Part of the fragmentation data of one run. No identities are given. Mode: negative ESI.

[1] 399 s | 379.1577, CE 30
mass/charge;I [%]
99.9253;3
100.9331;4
116.9283;9
146.9608;16
148.8127;3
148.8186;3
148.8241;4
148.8298;9
148.8370;6
148.8424;3
148.8480;3
148.8600;2
165.1553;2
174.9558;100
223.7815;2
314.7118;2
317.1571;2
360.7888;2
379.1587;4

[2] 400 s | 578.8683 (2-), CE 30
mass/charge;I [%]
75.2518;4
84.5116;3
99.4705;4
102.9566;61
109.0344;4
112.9852;21
125.7469;4
133.5987;4
170.9440;27
173.4880;12
180.9725;10
217.1200;4
235.1846;4
238.9313;100
248.9602;17
277.1221;38
278.1257;27
306.9185;37
309.2058;4
435.9989;4
509.9087;5

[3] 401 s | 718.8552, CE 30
mass/charge;I [%]
170.1665;10
174.9559;45
175.0644;10
242.9432;100
276.0033;9
310.9307;35
347.7804;10
395.7676;10
443.2568;11
570.3398;10
703.7801;10

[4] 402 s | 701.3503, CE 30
mass/charge;I [%]
100.9334;100
112.9855;4
115.9200;3
123.8499;2
158.9753;65
162.8929;2
371.2453;2
521.8137;2
547.1152;2
687.1233;2

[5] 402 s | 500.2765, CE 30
mass/charge;I [%]
106.0432;3
148.0691;3
283.2644;18
284.2669;41
500.2762;100

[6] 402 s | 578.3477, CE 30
mass/charge;I [%]
79.9795;14
117.1014;16
126.8619;18
181.0384;13
214.8739;13
224.2117;15
277.1225;100
278.1263;71
371.3446;15
414.0238;16
438.4258;16
481.1137;15
483.9123;15

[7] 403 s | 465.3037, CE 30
mass/charge;I [%]
96.9598;15
465.3039;100

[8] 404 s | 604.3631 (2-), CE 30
mass/charge;I [%]
119.7094;23
173.4829;67
173.4924;100
266.5320;28
268.3192;30
278.5643;27
418.8339;27
424.2685;26
426.1979;28
436.8593;30
443.2281;25
601.4233;24
678.9569;27
763.3866;33
769.7989;29
1084.6160;28

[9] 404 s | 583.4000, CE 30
mass/charge;I [%]
97.9848;3
116.8368;3
174.9557;48
198.9638;3
242.9433;32
286.0840;39
336.1662;3
413.9640;3
419.3533;5
465.3032;3
583.3998;100

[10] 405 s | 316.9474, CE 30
mass/charge;I [%]
112.9853;100

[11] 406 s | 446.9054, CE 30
mass/charge;I [%]
146.9610;4
174.9558;100
242.9437;9
258.7628;2
292.0874;2

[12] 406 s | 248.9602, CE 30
mass/charge;I [%]
81.0385;2
92.6250;3
107.8158;2
111.6872;3
112.9853;100
138.2858;2
173.4843;4
173.4915;5
211.5178;2

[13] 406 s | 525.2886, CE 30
mass/charge;I [%]
79.8763;2
80.0325;2
103.8626;3
165.9831;3
174.9548;4
309.2795;55
401.1086;3
408.9413;4
408.9733;3
410.8289;3
465.3044;19
467.3098;3
500.0172;3
525.2890;100

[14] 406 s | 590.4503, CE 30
mass/charge;I [%]
112.9851;18
121.0738;7
126.9046;12
155.1158;6
156.8176;6
491.3099;6
504.3648;7
572.4403;20
590.4501;100

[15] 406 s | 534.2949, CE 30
mass/charge;I [%]
96.9595;4
148.8103;2
148.8221;4
148.8346;8
148.8518;3
465.3043;5
466.3071;100

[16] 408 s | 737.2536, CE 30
mass/charge;I [%]
112.9853;3
200.9801;2
291.7438;2
295.7311;3
459.6951;3
465.2659;5
465.3038;100
533.2911;16
602.4995;3
621.2650;3
705.9564;3

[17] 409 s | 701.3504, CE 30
mass/charge;I [%]
95.8940;3
100.9334;100
127.0507;9
145.0611;3
158.9752;57
229.9720;3
249.0142;3
299.9043;3
399.2782;3
409.6611;3
421.2691;5
522.7184;3
528.7297;3
564.9818;3

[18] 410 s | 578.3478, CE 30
mass/charge;I [%]
180.8106;28
204.1910;26
277.1229;100
278.1257;66
352.7799;26
453.0606;28
560.1605;30

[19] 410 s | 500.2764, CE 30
mass/charge;I [%]
79.9569;5
117.9579;4
126.1001;4
128.8437;4
214.0549;4
283.2639;19
284.2671;47
297.3170;5
311.2946;33
340.3182;4
395.3666;5
421.4647;4
472.0225;4
500.2763;100

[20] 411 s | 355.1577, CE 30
mass/charge;I [%]
84.9385;23
99.9255;11
100.9334;29
116.9283;100
225.2224;2
293.1577;10
311.1682;26
337.1470;5
355.1577;54

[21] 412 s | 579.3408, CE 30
mass/charge;I [%]
102.9566;100
112.9851;36
112.9890;8
124.9580;9
126.1236;7
160.1331;8
170.9438;21
238.9313;50
277.1225;50
306.9177;10
320.1075;8
362.0467;8
389.8973;8
438.7705;9
444.8110;10
546.5843;9

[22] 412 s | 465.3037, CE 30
mass/charge;I [%]
96.9598;16
465.3039;100

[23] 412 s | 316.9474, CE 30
mass/charge;I [%]
112.9853;100

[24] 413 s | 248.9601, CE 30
mass/charge;I [%]
112.9853;100

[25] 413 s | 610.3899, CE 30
mass/charge;I [%]
100.9333;2
116.9283;11
293.1571;3
311.1680;9
355.1578;100

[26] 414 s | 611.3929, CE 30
mass/charge;I [%]
116.9284;19
117.9284;7
119.8324;3
205.9315;3
267.0676;4
294.1611;3
311.1686;4
312.1706;6
313.2405;4
355.1579;68
356.1599;100
357.7343;3
406.3540;4
467.2556;3

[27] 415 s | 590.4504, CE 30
mass/charge;I [%]
112.9852;15
126.9047;9
148.8114;15
148.8195;14
148.8278;25
148.8370;30
148.8452;19
148.8530;7
148.8766;6
151.0184;6
158.8204;6
171.1021;10
195.2159;6
401.9273;6
469.3447;7
482.8465;6
572.4423;15
590.4505;100

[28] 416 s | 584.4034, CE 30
mass/charge;I [%]
113.9233;2
174.9556;4
242.9436;3
286.0845;18
287.0876;15
328.8576;3
373.0826;3
407.4081;3
584.4033;100

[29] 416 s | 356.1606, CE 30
mass/charge;I [%]
84.9382;22
85.9386;11
99.9255;47
100.9255;7
100.9333;27
101.9333;17
116.9283;100
117.9283;65
130.9410;5
201.8192;5
237.0264;6
294.1597;16
312.1705;43
333.2087;5
338.1515;6
356.1602;80

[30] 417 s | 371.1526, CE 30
mass/charge;I [%]
100.9334;20
166.9238;5
199.1685;4
214.9085;4
225.1153;4
315.2523;4
339.1629;100
340.3301;4

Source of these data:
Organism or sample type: Helicoverpa armigera
Mass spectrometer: Thermo Fusion Tribrid Orbitrap
Study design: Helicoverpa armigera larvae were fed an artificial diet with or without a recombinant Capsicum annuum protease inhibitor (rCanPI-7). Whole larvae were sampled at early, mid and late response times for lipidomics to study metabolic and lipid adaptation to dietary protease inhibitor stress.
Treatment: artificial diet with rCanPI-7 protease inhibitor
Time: early response (0.5-6 h)
Material: whole larvae
Method: negative mode
Medium: artificial diet
Study: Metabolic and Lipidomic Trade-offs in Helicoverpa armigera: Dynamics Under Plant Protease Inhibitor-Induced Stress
